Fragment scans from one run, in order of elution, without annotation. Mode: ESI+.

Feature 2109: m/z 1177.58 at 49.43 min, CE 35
BIG PEAKS, above 30% of base peak: 1159.63; 1160.73; 1149.56; 1064.31; 878.59
MID-SIZE PEAKS, 5-30%: 1078.57; 1102.57; 991.41; 1046.56; 850.54; 1132.84; 860.46; 1048.79; 1065.02; 1142.60; 1155.18; 935.17; 1114.60; 973.44; 1047.85; 1147.89; 1062.62; 1158.58; 835.72; 579.15; 1133.85; 762.51; 765.46; 861.52; 1116.31; 779.39; 944.51; 963.61; 1074.19; 929.62; 1157.01

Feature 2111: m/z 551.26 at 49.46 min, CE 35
BIG PEAKS, above 30% of base peak: 534.29; 533.15; 523.20
MID-SIZE PEAKS, 5-30%: 252.16; 506.24; 532.29; 437.09; 516.31; 515.07; 438.16; 531.01; 347.21; 507.28; 505.10; 456.78; 249.14; 266.97
SMALL PEAKS, below 5%: 365.36; 381.21; 363.40; 550.91; 480.17; 509.69; 409.36; 346.40; 463.00; 491.40; 415.07

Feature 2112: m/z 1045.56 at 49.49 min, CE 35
BIG PEAKS, above 30% of base peak: 1027.62; 1028.74; 1001.61
MID-SIZE PEAKS, 5-30%: 1015.45; 1026.82; 758.52; 1009.43; 845.66; 997.71; 983.59; 1023.41; 977.20; 827.54; 652.34; 1010.60; 741.46; 1024.80; 853.49; 634.52; 1029.98; 539.06; 358.87
SMALL PEAKS, below 5%: 998.98; 828.56; 1012.30; 521.37; 930.94; 572.74; 1017.98; 590.15; 985.71; 661.25; 1025.69; 860.72; 953.71; 909.13

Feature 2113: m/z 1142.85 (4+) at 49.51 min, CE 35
BIG PEAKS, above 30% of base peak: 1437.93; 1201.54; 1170.00; 1124.79; 1045.51; 1202.17; 1130.33; 958.93; 951.41; 1259.39; 932.55; 1289.30; 1439.07; 1125.90; 1213.03
MID-SIZE PEAKS, 5-30%: 1437.01; 1111.33; 836.82; 1122.24; 952.72; 1429.46; 998.94; 1127.00; 998.30; 1245.27; 1207.80; 1325.69; 954.43; 1540.93; 1456.93; 1076.54; 1288.58; 758.57; 1428.80; 1242.40; 1246.11

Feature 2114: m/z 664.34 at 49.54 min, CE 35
BIG PEAKS, above 30% of base peak: 647.41; 646.53; 636.34; 645.74
MID-SIZE PEAKS, 5-30%: 619.31; 551.22; 629.38; 604.97; 550.04; 628.08; 617.85; 644.76; 620.24; 611.04; 478.17; 533.40; 569.97; 578.64; 604.32; 570.96; 534.48
SMALL PEAKS, below 5%: 252.15; 626.24; 620.97; 347.17; 510.14; 643.73; 601.73; 454.03; 600.89; 528.91; 516.18; 599.17; 603.31; 436.85; 409.31

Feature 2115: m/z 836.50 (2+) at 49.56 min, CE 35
BIG PEAKS, above 30% of base peak: 932.54; 819.16; 1045.64; 740.55; 818.23; 627.40; 1046.65; 758.41; 714.76; 827.62; 1201.78
MID-SIZE PEAKS, 5-30%: 601.40; 933.52; 776.98; 722.32; 658.28; 700.77; 741.54; 715.53; 815.38; 759.28; 809.59; 773.69; 723.03; 896.53; 801.16; 828.59; 792.00; 790.98; 817.04; 780.14; 816.24; 628.45; 662.59; 1202.84; 774.80

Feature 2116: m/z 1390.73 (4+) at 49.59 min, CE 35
BIG PEAKS, above 30% of base peak: 1595.03; 1438.07; 1343.47; 1627.50; 1372.35; 1594.16; 951.37; 1201.67; 779.60; 1543.35; 1480.61; 1561.43; 1560.46; 1632.83; 1374.89; 1506.18; 1481.50; 1669.94; 1437.26; 1368.87; 1202.63; 1523.23
MID-SIZE PEAKS, 5-30%: 1373.45; 1523.92; 1518.16; 1045.74; 1288.26; 1335.99; 836.49; 1365.96; 1589.01; 1334.90; 1563.20; 1259.95; 1375.94; 1337.74

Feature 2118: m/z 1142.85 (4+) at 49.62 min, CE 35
BIG PEAKS, above 30% of base peak: 1437.50; 1201.60; 1438.49; 836.87; 1126.96; 953.00; 1202.30; 1130.42; 1045.69; 951.04; 1175.48; 1429.01; 1110.77; 932.76; 845.54; 998.70; 1332.61; 1124.50; 1038.31; 1203.22; 1036.05
MID-SIZE PEAKS, 5-30%: 1123.39; 1013.80; 1289.27; 958.71; 1046.67; 839.27; 1271.71; 1557.66; 1213.58; 1067.52; 758.75; 951.83; 1338.44; 1672.69; 1212.89

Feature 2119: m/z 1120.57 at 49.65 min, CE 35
BIG PEAKS, above 30% of base peak: 1102.66; 1103.61; 1007.63; 1092.61
MID-SIZE PEAKS, 5-30%: 878.41; 1101.58; 1075.53; 1021.52; 1097.57; 1006.93; 991.61; 989.53; 974.39; 861.59; 1059.52; 1006.01; 551.38; 860.44; 1085.06; 1104.31; 961.87; 1085.69; 959.05; 990.54; 1045.08; 738.58; 664.40; 1026.76; 1074.70; 865.78; 934.41; 1107.92; 480.34; 1010.08; 1060.42; 1091.63

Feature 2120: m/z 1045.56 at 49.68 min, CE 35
BIG PEAKS, above 30% of base peak: 1027.61; 1028.50; 1015.68; 1026.76
MID-SIZE PEAKS, 5-30%: 1001.60; 758.48; 997.64; 1030.08; 999.84; 1024.05; 1009.32; 1019.01; 930.85; 983.47; 741.43; 1025.39; 1031.25; 998.75; 521.06; 845.63; 698.30; 489.46; 993.20; 1018.07; 1011.38; 932.69; 1024.70; 1008.64; 1033.35; 827.67; 1022.67; 979.37; 987.13; 828.59; 899.10
SMALL PEAKS, below 5%: 909.06

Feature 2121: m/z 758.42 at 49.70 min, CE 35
BIG PEAKS, above 30% of base peak: 740.08; 741.41; 714.38; 698.41
MID-SIZE PEAKS, 5-30%: 722.02; 740.76; 738.01; 723.31; 695.01; 739.25; 567.26; 711.26; 713.30; 712.05; 663.52; 681.46; 696.30; 479.49; 645.09; 748.92; 643.98; 705.42; 673.30; 693.69; 566.29; 699.37; 480.35; 728.26; 623.01; 548.41; 677.74; 629.55; 665.42; 630.45; 715.37; 521.40

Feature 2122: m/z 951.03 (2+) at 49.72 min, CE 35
BIG PEAKS, above 30% of base peak: 932.40; 1045.53; 1201.75; 836.53; 933.09; 856.58; 933.74; 837.16; 845.45; 758.45
MID-SIZE PEAKS, 5-30%: 714.58; 1056.85; 658.09; 1314.69; 1202.88; 814.42; 1046.61; 827.71; 1125.72; 780.33; 924.82; 1107.85; 920.71; 857.46; 931.19; 934.63; 914.33; 904.51; 912.51; 911.50; 835.89; 838.80; 936.01; 1127.65; 930.22; 474.25

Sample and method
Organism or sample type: Homo sapiens
Instrument: Thermo LTQ XL
Run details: treatment: exercise on treadmill; fraction: gel slice 12; material: sweat; method: gel loaded with 175ug_Peptide; chromatography: Reversed phase; Easy-Spray PepMap 50µm x 150µm, 100Å, 2µm
Study: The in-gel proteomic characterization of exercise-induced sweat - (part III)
